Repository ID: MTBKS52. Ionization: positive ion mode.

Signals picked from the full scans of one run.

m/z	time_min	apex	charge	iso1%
185.995	9.02	2.0e1	-	-
111.983	9.02	1.7e1	-	-
404.221	9.03	3.2e1	-	-
130.013	9.03	9.1e0	-	-
106.078	9.03	8.1e0	-	-
247.012	9.03	5.1e0	-	-
143.059	9.03	4.1e0	-	-
268.135	9.04	6.1e0	-	-
147.976	9.04	4.2e0	-	-
109.028	9.04	4.1e0	-	-
102.095	9.05	2.1e1	-	-
114.017	9.05	4.6e0	-	-
143.965	9.06	1.1e1	-	-
489.125	9.07	6.1e0	-	-
101.075	9.07	9.1e0	-	-
169.984	9.08	1.6e1	-	-
117.972	9.09	8.1e0	-	-
110.525	9.09	5.1e0	-	-
405.219	9.09	5.1e0	-	-
119.054	9.09	4.1e0	-	-
486.119	9.12	1.6e1	-	-
172.001	9.12	1.4e1	-	-
433.252	9.13	3.7e1	-	-
186.966	9.13	3.4e1	-	-
140.971	9.14	6.2e0	-	-
125.972	9.14	5.8e0	-	-
100.513	9.18	2.1e1	-	-
126.965	9.18	7.1e0	-	-
105.076	9.18	3.1e1	-	-
111.989	9.18	1.4e1	-	-
102.035	9.19	6.1e0	-	-
369.183	9.19	5.1e0	-	-
139.025	9.19	5.0e0	-	-
268.138	9.19	4.6e0	-	-
185.991	9.21	1.8e1	-	-
281.108	9.21	1.0e1	-	-
117.936	9.21	5.1e0	-	-
494.808	9.21	4.1e0	-	-
104.510	9.21	3.0e0	-	-
410.180	9.22	1.3e1	-	-
100.012	9.22	7.1e0	-	-
101.974	9.22	5.1e0	-	-
466.239	9.23	1.7e1	-	-
115.968	9.23	1.6e1	-	-
110.520	9.23	5.1e0	-	-
219.012	9.23	4.1e0	-	-
158.010	9.23	1.0e1	-	-
143.963	9.24	1.5e1	-	-
105.071	9.25	3.1e1	-	-
138.983	9.25	8.1e0	-	-
117.959	9.25	8.1e0	-	-
182.201	9.25	4.1e0	-	-
186.968	9.26	3.4e1	-	-
112.964	9.26	1.1e1	-	-
419.235	9.27	2.4e1	-	-
113.021	9.27	9.4e0	-	-
101.015	9.28	6.7e0	-	-
121.070	9.28	1.8e1	-	-
110.022	9.29	3.5e1	-	-
111.991	9.30	2.2e1	-	-
102.098	9.30	1.8e1	-	-
115.968	9.34	2.3e1	-	-
117.967	9.34	9.1e0	-	-
101.073	9.34	7.1e0	-	-
169.981	9.34	1.5e1	-	-
145.971	9.34	8.7e0	-	-
126.956	9.34	4.1e0	-	-
114.973	9.35	8.8e0	-	-
182.993	9.36	4.0e1	-	-
241.895	9.36	1.4e1	-	-
141.001	9.36	1.2e1	-	-
142.964	9.39	7.6e0	-	-
111.523	9.41	1.8e1	-	-
139.996	9.42	2.4e1	-	-
113.019	9.42	7.1e0	-	-
154.003	9.43	3.3e0	-	-
111.985	9.44	1.9e1	-	-
185.989	9.44	1.4e1	-	-
418.245	9.45	5.1e0	-	-
282.914	9.45	5.0e0	-	-
101.520	9.45	3.2e0	-	-
258.904	9.47	1.3e1	-	-
153.008	9.47	4.1e0	-	-
128.032	9.47	3.0e0	-	-
130.011	9.48	6.1e0	-	-
130.972	9.49	3.2e1	-	-
101.080	9.49	7.2e0	-	-
145.962	9.50	1.1e1	-	-
184.988	9.50	1.5e1	-	-
100.014	9.51	1.2e1	-	-
102.011	9.52	5.1e0	-	-
143.963	9.53	1.7e1	-	-
140.999	9.53	1.3e1	-	-
223.998	9.54	5.1e0	-	-
110.526	9.54	4.1e0	-	-
139.989	9.55	2.0e1	-	-
117.933	9.56	4.1e0	-	-
139.033	9.58	5.1e0	-	-
112.517	9.59	8.1e0	-	-
126.971	9.59	6.1e0	-	-
